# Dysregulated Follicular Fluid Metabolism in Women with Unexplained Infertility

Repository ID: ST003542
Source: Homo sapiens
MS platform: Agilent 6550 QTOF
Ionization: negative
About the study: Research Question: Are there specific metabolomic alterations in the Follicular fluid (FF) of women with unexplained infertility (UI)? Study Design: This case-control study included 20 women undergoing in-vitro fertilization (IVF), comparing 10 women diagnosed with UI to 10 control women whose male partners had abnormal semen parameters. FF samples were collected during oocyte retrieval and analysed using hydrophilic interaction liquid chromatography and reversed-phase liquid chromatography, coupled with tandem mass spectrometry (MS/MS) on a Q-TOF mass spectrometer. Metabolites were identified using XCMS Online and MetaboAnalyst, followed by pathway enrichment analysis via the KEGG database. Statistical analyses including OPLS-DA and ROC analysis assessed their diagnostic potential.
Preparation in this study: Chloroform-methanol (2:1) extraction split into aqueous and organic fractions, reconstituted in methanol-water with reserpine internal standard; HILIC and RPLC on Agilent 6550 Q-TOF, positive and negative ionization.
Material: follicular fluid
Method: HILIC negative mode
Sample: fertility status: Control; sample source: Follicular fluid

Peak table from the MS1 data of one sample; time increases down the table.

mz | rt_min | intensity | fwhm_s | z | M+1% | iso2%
154.975 | 20.14 | 6.6e2 | 12 | - | - | -
225.897 | 20.14 | 6.3e2 | 27 | - | - | -
170.945 | 20.14 | 6.1e2 | 58 | - | - | -
110.907 | 20.14 | 5.4e2 | 219 | - | - | -
304.051 | 20.14 | 5.4e2 | 12 | - | - | -
247.852 | 20.14 | 3.1e2 | 10 | - | - | -
153.913 | 20.14 | 2.6e2 | 9 | - | - | -
249.846 | 20.14 | 2.4e2 | 7 | - | - | -
176.936 | 20.18 | 7.0e2 | 56 | - | - | -
158.891 | 20.18 | 5.6e2 | 5 | - | - | -
267.849 | 20.18 | 4.6e2 | 12 | - | - | -
102.950 | 20.18 | 3.4e2 | 9 | - | - | -
176.908 | 20.18 | 3.0e2 | 15 | - | - | -
194.859 | 20.20 | 9.2e2 | 45 | - | - | -
185.878 | 20.20 | 8.9e2 | 30 | - | - | -
112.985 | 20.20 | 8.6e2 | 25 | - | - | -
453.074 | 20.20 | 6.4e2 | 71 | - | - | -
231.871 | 20.20 | 5.5e2 | 16 | - | - | -
200.920 | 20.20 | 4.9e2 | 17 | - | - | -
275.879 | 20.20 | 4.3e2 | 11 | - | - | -
202.106 | 20.20 | 3.9e2 | 16 | - | - | -
180.862 | 20.20 | 3.7e2 | 18 | - | - | -
202.914 | 20.20 | 3.2e2 | 9 | - | - | -
202.802 | 20.21 | 7.8e2 | 48 | - | - | -
138.916 | 20.21 | 7.4e2 | 23 | - | - | -
313.879 | 20.21 | 5.6e2 | 46 | - | - | -
146.936 | 20.21 | 5.4e2 | 14 | - | - | -
420.601 | 20.21 | 4.4e2 | 53 | - | - | -
144.904 | 20.21 | 3.6e2 | 5 | - | - | -
611.063 | 20.21 | 3.5e2 | 10 | - | - | -
265.805 | 20.23 | 2.5e2 | 12 | - | - | -
343.994 | 20.25 | 1.1e3 | 80 | - | - | -
229.874 | 20.25 | 9.4e2 | 17 | - | - | -
230.843 | 20.25 | 8.5e2 | 12 | - | - | -
198.920 | 20.25 | 6.2e2 | 7 | - | - | -
206.971 | 20.25 | 6.0e2 | 12 | - | - | -
230.954 | 20.25 | 5.2e2 | 16 | - | - | -
414.611 | 20.25 | 4.1e2 | 9 | - | - | -
192.885 | 20.25 | 3.8e2 | 4 | - | - | -
140.867 | 20.25 | 3.3e2 | 12 | - | - | -
189.870 | 20.26 | 6.1e2 | 14 | - | - | -
100.907 | 20.28 | 4.1e2 | 15 | - | - | -
182.953 | 20.28 | 3.8e2 | 15 | - | - | -
416.994 | 20.28 | 3.6e2 | 10 | - | - | -
200.919 | 20.30 | 6.5e2 | 22 | - | - | -
190.857 | 20.30 | 5.7e2 | 13 | - | - | -
255.234 | 20.30 | 5.0e2 | 18 | - | - | -
112.981 | 20.30 | 4.9e2 | 8 | - | - | -
212.956 | 20.30 | 3.9e2 | 9 | - | - | -
235.926 | 20.33 | 6.3e2 | 34 | - | - | -
168.950 | 20.33 | 5.5e2 | 8 | - | - | -
361.006 | 20.33 | 4.5e2 | 20 | - | - | -
161.923 | 20.33 | 4.3e2 | 22 | - | - | -
265.842 | 20.34 | 6.9e2 | 19 | - | - | -
158.892 | 20.34 | 5.8e2 | 17 | - | - | -
261.844 | 20.34 | 3.2e2 | 10 | - | - | -
210.949 | 20.38 | 6.8e2 | 51 | - | - | -
210.998 | 20.38 | 4.6e2 | 12 | - | - | -
256.772 | 20.38 | 4.4e2 | 12 | - | - | -
247.098 | 20.40 | 6.5e2 | 17 | - | - | -
339.038 | 20.40 | 5.6e2 | 40 | - | - | -
138.915 | 20.40 | 5.0e2 | 18 | - | - | -
120.899 | 20.40 | 3.9e2 | 6 | - | - | -
102.947 | 20.40 | 3.4e2 | 20 | - | - | -
255.232 | 20.41 | 9.5e2 | 73 | - | - | -
168.944 | 20.41 | 5.5e2 | 15 | - | - | -
319.021 | 20.41 | 2.8e2 | 12 | - | - | -
217.856 | 20.43 | 7.7e2 | 24 | - | - | -
170.986 | 20.43 | 5.1e2 | 39 | - | - | -
261.811 | 20.43 | 4.6e2 | 10 | - | - | -
135.899 | 20.45 | 7.5e2 | 14 | - | - | -
235.927 | 20.45 | 3.6e2 | 12 | - | - | -
363.007 | 20.45 | 3.1e2 | 7 | - | - | -
165.841 | 20.46 | 6.5e2 | 34 | - | - | -
202.801 | 20.46 | 6.4e2 | 62 | - | - | -
212.955 | 20.46 | 4.4e2 | 6 | - | - | -
216.966 | 20.46 | 3.3e2 | 23 | - | - | -
144.904 | 20.48 | 5.6e2 | 21 | - | - | -
127.003 | 20.48 | 4.5e2 | 9 | - | - | -
228.960 | 20.48 | 4.2e2 | 8 | - | - | -
198.856 | 20.50 | 8.0e2 | 47 | - | - | -
258.819 | 20.50 | 4.6e2 | 42 | - | - | -
283.260 | 20.50 | 4.0e2 | 11 | - | - | -
275.880 | 20.50 | 3.4e2 | 17 | - | - | -
229.870 | 20.53 | 8.4e2 | 15 | - | - | -
274.829 | 20.53 | 5.2e2 | 10 | - | - | -
247.850 | 20.53 | 4.3e2 | 17 | - | - | -
201.880 | 20.53 | 3.2e2 | 8 | - | - | -
170.892 | 20.54 | 1.1e3 | 32 | - | - | -
220.847 | 20.54 | 6.6e2 | 14 | - | - | -
304.055 | 20.54 | 5.7e2 | 41 | - | - | -
235.922 | 20.54 | 3.4e2 | 10 | - | - | -
161.926 | 20.58 | 5.6e2 | 42 | - | - | -
161.873 | 20.58 | 5.3e2 | 9 | - | - | -
316.870 | 20.58 | 3.4e2 | 7 | - | - | -
134.016 | 20.60 | 4.1e2 | 23 | - | - | -
314.874 | 20.62 | 8.4e2 | 14 | - | - | -
417.644 | 20.62 | 6.7e2 | 25 | - | - | -
356.987 | 20.62 | 5.3e2 | 8 | - | - | -
172.892 | 20.62 | 4.5e2 | 10 | - | - | -
